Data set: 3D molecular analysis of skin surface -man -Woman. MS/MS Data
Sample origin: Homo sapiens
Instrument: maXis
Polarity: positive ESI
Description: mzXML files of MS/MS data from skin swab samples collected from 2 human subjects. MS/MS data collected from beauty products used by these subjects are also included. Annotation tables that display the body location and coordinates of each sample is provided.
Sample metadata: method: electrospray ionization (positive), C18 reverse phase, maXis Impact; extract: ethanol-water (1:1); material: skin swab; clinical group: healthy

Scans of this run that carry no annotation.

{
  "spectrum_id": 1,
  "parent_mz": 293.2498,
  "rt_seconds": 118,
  "msms": [[76.0788, 7], [102.0938, 6], [120.0801, 13], [123.0455, 18], [124.1120, 6], [139.0397, 22], [139.1172, 6], [140.0435, 7], [141.0604, 7], [142.1213, 6], [147.0452, 13], [150.1289, 6], [158.9852, 7], [160.1333, 100], [161.1355, 8], [163.0406, 10], [166.0820, 7], [181.0480, 6], [233.0954, 6], [235.1295, 7], [237.0314, 6], [245.9562, 6], [248.0924, 6], [254.0045, 8], [273.2112, 8], [275.1608, 6], [277.0523, 6], [278.1082, 12]]
}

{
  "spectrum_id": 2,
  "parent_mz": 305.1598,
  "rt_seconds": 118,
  "msms": [[94.0410, 37], [107.0525, 40], [122.0368, 35], [137.0593, 46], [159.1132, 40], [179.1092, 35], [190.0993, 33], [194.9785, 23], [216.9127, 4], [237.0528, 34], [241.0836, 17], [268.0668, 28], [288.7435, 30], [302.0270, 4], [305.1585, 100]]
}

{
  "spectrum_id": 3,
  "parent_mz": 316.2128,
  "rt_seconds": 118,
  "msms": [[99.9572, 26], [115.0733, 30], [138.0886, 25], [173.1275, 20], [174.8758, 20], [180.1040, 27], [181.0293, 22], [194.9924, 22], [195.0814, 21], [202.9673, 25], [203.1403, 28], [203.8613, 31], [209.0797, 27], [216.0285, 23], [216.1215, 61], [217.1208, 22], [219.0252, 23], [223.0906, 23], [226.9954, 19], [229.0539, 29], [251.0918, 21], [263.1242, 23], [273.0456, 22], [281.0982, 31], [314.1120, 22], [314.1585, 24], [314.2143, 27], [316.2118, 100]]
}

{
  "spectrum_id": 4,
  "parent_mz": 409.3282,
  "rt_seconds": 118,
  "msms": [[146.9516, 7], [160.1315, 30], [171.0781, 16], [217.0622, 51], [219.1843, 42], [224.0994, 39], [235.1020, 37], [276.2177, 80], [306.0348, 62], [337.1965, 54], [348.9472, 51], [349.1405, 40], [350.0186, 21], [359.9508, 40], [371.0831, 33], [371.2633, 34], [395.0894, 38], [407.1939, 24], [409.3257, 100]]
}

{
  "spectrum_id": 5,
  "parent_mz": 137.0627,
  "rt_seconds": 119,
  "msms": [[76.9911, 41], [113.9616, 34], [121.0385, 38], [135.1023, 40], [137.0622, 100]]
}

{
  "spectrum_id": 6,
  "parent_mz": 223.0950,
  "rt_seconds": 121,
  "msms": [[97.8908, 10], [115.9587, 10], [141.9599, 10], [144.9944, 17], [165.0030, 15], [177.0192, 13], [180.9890, 12], [204.1398, 9], [209.0943, 8], [221.0815, 12], [221.1715, 10], [223.0932, 100]]
}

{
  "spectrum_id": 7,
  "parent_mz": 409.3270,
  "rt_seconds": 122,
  "msms": [[105.0482, 21], [210.1113, 23], [223.0994, 31], [226.9414, 32], [276.2115, 14], [279.1663, 23], [298.1177, 30], [315.0049, 27], [323.2239, 33], [335.0038, 30], [338.6927, 13], [344.0204, 37], [363.0913, 25], [364.1349, 19], [369.1190, 34], [381.2065, 30], [396.0946, 30], [405.2084, 22], [407.1617, 29], [407.2099, 40], [409.3326, 100]]
}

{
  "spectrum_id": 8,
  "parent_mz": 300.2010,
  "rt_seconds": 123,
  "msms": [[91.0523, 16], [110.8789, 17], [131.0094, 18], [136.8264, 14], [137.0565, 57], [151.0911, 18], [170.0644, 23], [181.0560, 18], [182.0750, 15], [183.0861, 21], [191.0361, 17], [209.0655, 18], [213.0698, 19], [215.0526, 13], [216.9918, 18], [224.9850, 14], [239.2352, 12], [257.2499, 19], [259.0646, 49], [267.1650, 19], [268.0733, 20], [271.0466, 25], [283.1743, 100], [284.1802, 19], [285.1065, 15], [285.1801, 17], [295.0811, 12], [298.1315, 16]]
}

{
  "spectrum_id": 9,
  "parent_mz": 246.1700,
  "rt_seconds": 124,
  "msms": [[98.9826, 25], [128.9809, 23], [144.0566, 25], [146.9733, 24], [160.9787, 24], [163.0736, 25], [165.1258, 21], [176.9319, 25], [181.1631, 29], [185.1247, 8], [189.0033, 29], [204.1370, 26], [204.9738, 11], [205.0336, 23], [206.1493, 25], [211.1019, 30], [229.0900, 21], [244.1719, 43], [246.1696, 100]]
}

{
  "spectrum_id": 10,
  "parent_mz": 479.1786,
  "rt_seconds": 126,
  "msms": [[148.0585, 39], [166.9618, 37], [169.0460, 43], [170.0566, 100], [178.0587, 49], [182.0535, 45], [184.0783, 37], [185.0922, 37], [189.0552, 38], [191.2093, 49], [192.0799, 42], [194.0653, 46], [197.0839, 85], [209.0766, 37], [218.1983, 44], [218.9927, 38], [227.0898, 53], [228.1031, 39], [241.1268, 38], [255.0837, 60], [263.0886, 36], [271.1383, 42], [281.1053, 75], [282.0999, 42], [293.1051, 41], [317.1241, 39], [444.1082, 40], [458.2389, 40]]
}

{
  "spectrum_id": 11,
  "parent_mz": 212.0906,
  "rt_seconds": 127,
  "msms": [[113.0181, 90], [133.1041, 27], [134.1071, 63], [135.0837, 71], [139.0373, 84], [140.0461, 71], [150.0654, 100], [164.0356, 37], [177.1039, 92], [179.1091, 75], [195.1202, 73], [210.1141, 71]]
}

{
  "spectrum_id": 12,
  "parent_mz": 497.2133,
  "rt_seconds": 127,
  "msms": [[82.9646, 21], [142.0643, 17], [145.0519, 22], [153.0580, 25], [167.0672, 21], [178.1011, 22], [185.0840, 100], [196.9815, 29], [197.0821, 49], [209.0741, 22], [210.1256, 25], [214.1313, 28], [222.0839, 24], [244.0061, 27], [251.0948, 21], [268.1970, 27], [276.9793, 28], [281.0979, 30], [290.9625, 19], [303.1242, 22], [315.1496, 18], [317.1285, 20], [347.1343, 21], [383.0737, 20], [423.1122, 26], [438.1562, 20], [442.3192, 19], [494.1774, 20]]
}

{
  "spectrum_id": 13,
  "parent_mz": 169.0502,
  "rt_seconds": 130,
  "msms": [[98.9311, 36], [109.0612, 51], [110.0547, 43], [111.0046, 31], [121.0954, 14], [125.0627, 83], [125.0983, 51], [125.9522, 41], [126.9548, 100], [129.0781, 6], [141.0887, 55], [150.1190, 48], [150.9688, 43], [167.0749, 30], [169.0485, 32]]
}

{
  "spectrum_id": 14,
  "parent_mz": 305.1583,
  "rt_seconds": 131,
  "msms": [[116.9896, 6], [122.0374, 5], [132.1073, 6], [137.0605, 48], [149.0846, 6], [152.8206, 4], [154.0753, 4], [177.1357, 4], [185.1274, 4], [194.0403, 8], [198.0695, 6], [201.0749, 6], [206.8728, 5], [209.0597, 5], [212.0455, 6], [214.1022, 6], [223.0518, 7], [234.1813, 7], [236.8444, 4], [257.7639, 4], [258.8738, 4], [259.0756, 5], [265.1358, 4], [268.0732, 7], [289.0613, 5], [290.0365, 5], [303.1056, 6], [305.1577, 100]]
}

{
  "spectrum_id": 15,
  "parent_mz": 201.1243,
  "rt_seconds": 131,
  "msms": [[94.0754, 39], [108.9406, 45], [110.8621, 20], [114.0912, 24], [140.1076, 100], [141.0934, 51], [156.1399, 29], [158.1156, 68], [158.9625, 45], [159.9677, 35], [167.0853, 55], [179.0905, 49], [182.9783, 29], [183.1102, 72], [184.0459, 46], [184.1188, 17], [199.0927, 40]]
}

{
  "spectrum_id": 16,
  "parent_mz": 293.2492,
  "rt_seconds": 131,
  "msms": [[90.1128, 16], [110.0610, 15], [131.8809, 21], [131.9358, 5], [142.1259, 15], [143.0765, 15], [159.1169, 17], [160.1343, 100], [161.1339, 33], [165.0822, 16], [176.9848, 10], [203.8215, 16], [208.0911, 16], [219.9331, 12], [221.1833, 16], [250.2756, 12], [273.0882, 18], [273.2148, 20], [274.2273, 12], [284.9952, 12]]
}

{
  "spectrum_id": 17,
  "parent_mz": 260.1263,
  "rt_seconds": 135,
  "msms": [[102.9235, 23], [120.0139, 37], [139.1125, 29], [157.0813, 28], [160.1390, 25], [170.9974, 11], [185.9271, 38], [186.1035, 33], [188.0918, 24], [188.1343, 26], [189.0983, 36], [199.0932, 28], [200.1015, 88], [202.0554, 48], [205.1078, 48], [209.1547, 26], [222.0514, 36], [225.1433, 38], [231.1701, 30], [241.0836, 28], [241.1454, 33], [243.1428, 31], [260.1272, 100]]
}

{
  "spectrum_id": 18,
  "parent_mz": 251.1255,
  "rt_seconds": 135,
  "msms": [[95.0837, 18], [143.1504, 20], [152.1129, 19], [168.9814, 17], [170.0126, 19], [170.0359, 5], [176.9743, 20], [184.0594, 27], [186.9406, 21], [194.0682, 17], [197.0822, 12], [199.1297, 25], [203.1459, 15], [208.9361, 2], [209.1519, 23], [215.2365, 15], [226.1537, 20], [251.1247, 100]]
}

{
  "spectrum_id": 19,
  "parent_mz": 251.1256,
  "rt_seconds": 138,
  "msms": [[107.0504, 19], [114.9601, 15], [115.0348, 20], [115.0583, 17], [117.0801, 8], [147.0674, 17], [187.0004, 17], [189.1264, 18], [190.9975, 14], [191.0690, 18], [194.9979, 20], [195.9857, 12], [205.1191, 12], [205.1562, 21], [206.0807, 21], [206.1236, 19], [210.9805, 11], [217.1912, 19], [229.0749, 17], [230.0277, 3], [232.0786, 20], [235.0928, 6], [235.1843, 19], [249.1404, 21], [251.1251, 100]]
}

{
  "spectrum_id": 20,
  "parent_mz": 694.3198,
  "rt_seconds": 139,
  "msms": [[159.0830, 25], [166.0553, 28], [214.9679, 31], [229.0689, 39], [267.0641, 34], [291.0271, 29], [340.0969, 35], [373.1252, 38], [378.0309, 34], [442.1770, 27], [447.7181, 40], [448.1435, 23], [463.0269, 34], [483.1664, 24], [485.1369, 24], [501.1431, 30], [520.9504, 48], [563.1279, 29], [605.1245, 28], [620.2913, 31], [631.1172, 25], [632.5941, 29], [635.6208, 37], [665.8594, 29], [691.7627, 26], [691.8074, 49], [692.2967, 23], [694.3265, 100]]
}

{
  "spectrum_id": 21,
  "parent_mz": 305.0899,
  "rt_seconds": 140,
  "msms": [[111.0445, 53], [137.0562, 62], [146.9805, 48], [151.0055, 45], [156.0355, 53], [182.9945, 53], [184.0027, 51], [186.1279, 53], [188.0773, 93], [196.0554, 54], [205.0949, 47], [230.0639, 56], [236.9854, 51], [244.8618, 54], [249.1184, 54], [253.0728, 55], [259.0619, 100], [259.0981, 53], [260.0728, 64], [268.0780, 66], [268.1678, 51], [286.0714, 61], [287.0820, 58], [289.1527, 49], [302.1272, 47], [302.6775, 62], [303.1141, 55], [303.1451, 71]]
}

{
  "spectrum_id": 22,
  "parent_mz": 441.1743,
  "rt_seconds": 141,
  "msms": [[154.0581, 14], [167.1059, 14], [182.0723, 10], [209.0309, 15], [231.1065, 15], [238.1141, 16], [262.1662, 9], [289.0647, 13], [305.0954, 11], [306.9545, 14], [337.0101, 15], [344.1643, 13], [345.9757, 14], [347.9923, 15], [348.9731, 13], [353.6842, 14], [378.2825, 9], [387.1745, 14], [398.1052, 11], [399.1024, 10], [401.2004, 11], [403.1519, 10], [420.3047, 11], [423.0795, 15], [438.2552, 15], [439.1780, 12], [439.2442, 10], [441.1702, 100]]
}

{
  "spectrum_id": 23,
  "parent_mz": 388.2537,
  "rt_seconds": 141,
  "msms": [[101.0604, 25], [133.0858, 45], [149.0261, 22], [174.1108, 22], [177.1184, 25], [177.2152, 29], [178.0852, 27], [178.1197, 22], [197.1380, 28], [205.0878, 23], [221.1419, 27], [224.0952, 25], [227.1003, 24], [237.1355, 23], [239.1470, 25], [242.1972, 23], [249.0681, 27], [258.1603, 21], [283.1136, 23], [317.9965, 31], [327.2019, 38], [330.8932, 24], [337.1989, 30], [370.7073, 22], [371.2261, 100], [371.2938, 23], [372.2235, 41], [376.7165, 32]]
}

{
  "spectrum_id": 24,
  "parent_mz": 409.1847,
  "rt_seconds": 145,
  "msms": [[85.0403, 29], [109.1028, 37], [137.0942, 38], [151.0716, 29], [165.1718, 33], [202.8483, 25], [207.1020, 27], [211.1049, 29], [233.1654, 37], [250.0334, 25], [250.1184, 28], [252.2031, 31], [271.1024, 29], [277.0987, 27], [278.1133, 42], [297.0707, 33], [312.9562, 25], [318.9840, 25], [321.1772, 29], [324.2338, 32], [326.0459, 37], [354.2161, 25], [366.1695, 48], [367.1832, 25], [391.2145, 25], [407.1815, 35], [407.2703, 28], [409.1869, 100]]
}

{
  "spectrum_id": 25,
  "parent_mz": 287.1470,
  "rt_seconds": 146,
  "msms": [[99.0460, 29], [123.0461, 35], [128.0988, 36], [146.1181, 27], [168.0824, 35], [169.0771, 28], [193.9960, 27], [208.0912, 37], [213.1127, 35], [214.1140, 27], [214.1460, 29], [228.1903, 31], [228.2415, 30], [231.7666, 37], [240.1113, 48], [244.9990, 29], [246.9121, 28], [249.1593, 29], [260.7376, 29], [265.0711, 35], [267.1547, 33], [267.9496, 35], [268.1591, 31], [269.1693, 30], [270.1530, 30], [285.1386, 26], [285.2673, 31], [287.1492, 100]]
}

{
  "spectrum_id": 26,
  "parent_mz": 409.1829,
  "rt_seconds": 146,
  "msms": [[132.0571, 15], [142.8197, 18], [153.0619, 13], [162.7968, 16], [197.0404, 18], [204.1912, 15], [248.0111, 14], [250.1153, 16], [267.1554, 11], [268.0833, 17], [300.1142, 13], [302.1067, 16], [316.0515, 14], [327.0530, 21], [333.1344, 16], [345.0513, 12], [348.1931, 11], [349.2820, 13], [350.8123, 16], [363.1106, 18], [369.2339, 17], [371.0986, 13], [375.2235, 12], [383.0196, 11], [402.2258, 18], [406.3392, 12], [407.1580, 13], [409.1841, 100]]
}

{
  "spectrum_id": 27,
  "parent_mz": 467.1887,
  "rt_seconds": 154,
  "msms": [[84.9265, 9], [141.1100, 12], [142.9861, 9], [149.1162, 12], [154.1297, 9], [167.0287, 9], [183.0591, 17], [207.0303, 10], [213.1107, 9], [241.0805, 14], [245.1858, 8], [247.0716, 10], [248.1112, 11], [253.1742, 11], [258.0644, 11], [264.1064, 9], [265.1359, 10], [268.1582, 10], [286.1118, 14], [293.1051, 10], [298.0868, 11], [311.1036, 9], [368.0339, 11], [371.1252, 9], [414.1829, 12], [422.1468, 11], [464.6937, 11], [467.1883, 100]]
}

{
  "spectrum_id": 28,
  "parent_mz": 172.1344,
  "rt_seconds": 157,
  "msms": [[95.0895, 54], [110.1111, 60], [130.0045, 14], [131.9358, 49], [154.1192, 88], [154.9783, 39], [155.1130, 51], [158.9174, 54], [172.1367, 100]]
}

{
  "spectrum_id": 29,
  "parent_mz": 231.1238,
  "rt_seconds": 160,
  "msms": [[96.9578, 28], [109.9109, 38], [139.0727, 40], [150.0949, 47], [151.1108, 36], [155.1123, 52], [157.0878, 53], [158.9803, 40], [161.9549, 10], [167.1112, 44], [169.0125, 50], [172.1445, 46], [177.1280, 52], [190.9895, 49], [197.1131, 24], [200.0436, 39], [203.1234, 35], [213.0467, 53], [213.1095, 100], [213.1426, 44], [228.8644, 47], [229.0089, 28], [229.0962, 10], [229.1965, 55], [231.1243, 61]]
}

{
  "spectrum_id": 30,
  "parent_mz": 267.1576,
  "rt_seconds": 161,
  "msms": [[82.9992, 21], [106.0440, 26], [107.0155, 25], [127.0581, 20], [129.0104, 22], [140.8549, 25], [141.0889, 21], [159.0781, 23], [167.1035, 21], [191.1160, 19], [195.0315, 20], [205.0652, 21], [207.0783, 18], [207.1594, 28], [217.0812, 20], [220.0928, 24], [221.0800, 18], [230.1064, 23], [231.1192, 27], [231.1551, 24], [232.0971, 18], [249.1123, 62], [249.8196, 25], [251.1014, 24], [257.0810, 22], [265.1056, 40], [265.1393, 24], [267.1558, 100]]
}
